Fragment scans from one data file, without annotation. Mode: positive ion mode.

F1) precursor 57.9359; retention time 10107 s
mz: 42.033 43.042 55.934 56.050 56.070 57.935
INTENSITY: 0.166 0.170 0.016 0.175 0.019 1.000

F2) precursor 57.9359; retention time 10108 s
mz: 41.026 42.034 42.263 43.043 44.693 57.936
INTENSITY: 0.051 0.451 0.015 0.166 0.016 1.000

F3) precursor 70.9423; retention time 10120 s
mz: 41.039 42.034 53.040 53.940 53.965 55.934 70.942
INTENSITY: 0.413 0.760 0.807 1.000 0.028 0.179 0.645

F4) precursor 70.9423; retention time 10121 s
mz: 41.040 44.051 53.940 70.943
INTENSITY: 1.000 0.585 1.000 0.931

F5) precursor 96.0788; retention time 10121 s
mz: 53.939 54.947 77.037 78.034 81.057
INTENSITY: 0.630 1.000 0.254 0.631 0.194

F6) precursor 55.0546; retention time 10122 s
mz: 53.940 54.938 54.947
INTENSITY: 1.000 0.630 0.473

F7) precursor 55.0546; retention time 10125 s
mz: 53.939 54.937
INTENSITY: 1.000 0.917

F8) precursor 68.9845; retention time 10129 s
mz: 40.675 41.039 42.033 42.270 65.966
INTENSITY: 0.212 0.779 0.625 0.356 1.000

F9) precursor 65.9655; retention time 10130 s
mz: 56.966 56.987 65.966
INTENSITY: 0.140 0.007 1.000

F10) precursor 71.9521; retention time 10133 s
mz: 42.034 44.050 55.055 55.934 56.049 57.058 57.086 57.217 60.957 71.952
INTENSITY: 0.388 0.701 0.223 0.154 0.413 1.000 0.021 0.021 0.037 0.465

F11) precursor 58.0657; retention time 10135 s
mz: 41.041 42.034 42.058 43.042 43.071 56.050 58.066
INTENSITY: 0.338 0.684 0.028 0.837 0.029 0.157 1.000

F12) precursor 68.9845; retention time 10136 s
mz: 40.496 40.988 41.011 42.035
INTENSITY: 0.138 1.000 0.061 0.634

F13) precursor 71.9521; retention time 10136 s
mz: 42.035 44.050 44.102 53.036 55.055 55.935 56.050 57.058 71.953
INTENSITY: 0.122 1.000 0.022 0.037 0.231 0.273 0.236 0.600 0.266

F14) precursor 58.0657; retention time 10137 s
mz: 42.035 56.049 58.066
INTENSITY: 0.689 0.200 1.000

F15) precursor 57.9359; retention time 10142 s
mz: 41.959 42.034 43.042 44.050 57.935
INTENSITY: 0.082 0.422 0.035 0.033 1.000

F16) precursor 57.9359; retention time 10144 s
mz: 41.025 42.034 42.250 43.042 44.051 55.935 57.935
INTENSITY: 0.010 0.281 0.035 0.153 0.043 0.058 1.000

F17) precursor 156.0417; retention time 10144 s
mz: 51.940 66.950 66.982 83.074 92.049 96.924 96.938 98.093 112.054
INTENSITY: 0.692 0.881 0.037 1.000 0.576 0.313 0.796 0.662 0.433

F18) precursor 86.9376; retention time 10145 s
mz: 41.039 43.056 44.058 53.941 55.934 56.942 58.060 69.934 70.942 86.935
INTENSITY: 0.685 0.190 0.336 0.276 0.352 0.098 0.245 1.000 0.228 0.333

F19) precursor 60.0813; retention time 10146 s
mz: 41.027 42.034 43.019 44.050 45.058 60.081
INTENSITY: 0.068 0.173 0.242 1.000 0.429 0.054

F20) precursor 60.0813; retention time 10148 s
mz: 43.019 44.050 45.058 60.082
INTENSITY: 0.149 1.000 0.317 0.129

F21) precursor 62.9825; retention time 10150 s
mz: 44.981 45.020 61.007
INTENSITY: 0.615 1.000 0.384

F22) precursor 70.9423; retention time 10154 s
mz: 42.035 43.018 43.054 53.940 55.043 70.942
INTENSITY: 0.101 0.204 0.174 0.378 0.058 1.000

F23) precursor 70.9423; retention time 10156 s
mz: 53.939 55.934 70.942
INTENSITY: 0.582 0.055 1.000

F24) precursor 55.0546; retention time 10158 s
mz: 40.494
INTENSITY: 1.000

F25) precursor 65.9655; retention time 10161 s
mz: 65.966 65.996 66.022 66.050
INTENSITY: 1.000 0.014 0.122 0.014

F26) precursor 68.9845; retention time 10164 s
mz: 41.040 42.034 53.939 54.034 68.984
INTENSITY: 1.000 0.723 0.448 0.869 0.060

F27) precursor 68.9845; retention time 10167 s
mz: 41.040 42.034 55.935 65.965
INTENSITY: 0.527 1.000 0.115 0.245

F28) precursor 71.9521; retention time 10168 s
mz: 42.034 44.050 44.074 46.215 53.038 55.055 55.935 56.050 56.152 57.058 71.951
INTENSITY: 0.144 1.000 0.021 0.033 0.060 0.351 0.308 0.297 0.027 0.626 0.733

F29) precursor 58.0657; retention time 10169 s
mz: 42.034 43.042 43.954 58.066
INTENSITY: 0.488 0.646 0.659 1.000

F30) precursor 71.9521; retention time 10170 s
mz: 42.035 44.050 54.035 55.055 55.935 56.050 57.058 71.952
INTENSITY: 0.263 1.000 0.136 0.402 0.237 0.221 0.319 0.435

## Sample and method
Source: Homo sapiens
Acquired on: 6545 Q-TOF LC/MS
Study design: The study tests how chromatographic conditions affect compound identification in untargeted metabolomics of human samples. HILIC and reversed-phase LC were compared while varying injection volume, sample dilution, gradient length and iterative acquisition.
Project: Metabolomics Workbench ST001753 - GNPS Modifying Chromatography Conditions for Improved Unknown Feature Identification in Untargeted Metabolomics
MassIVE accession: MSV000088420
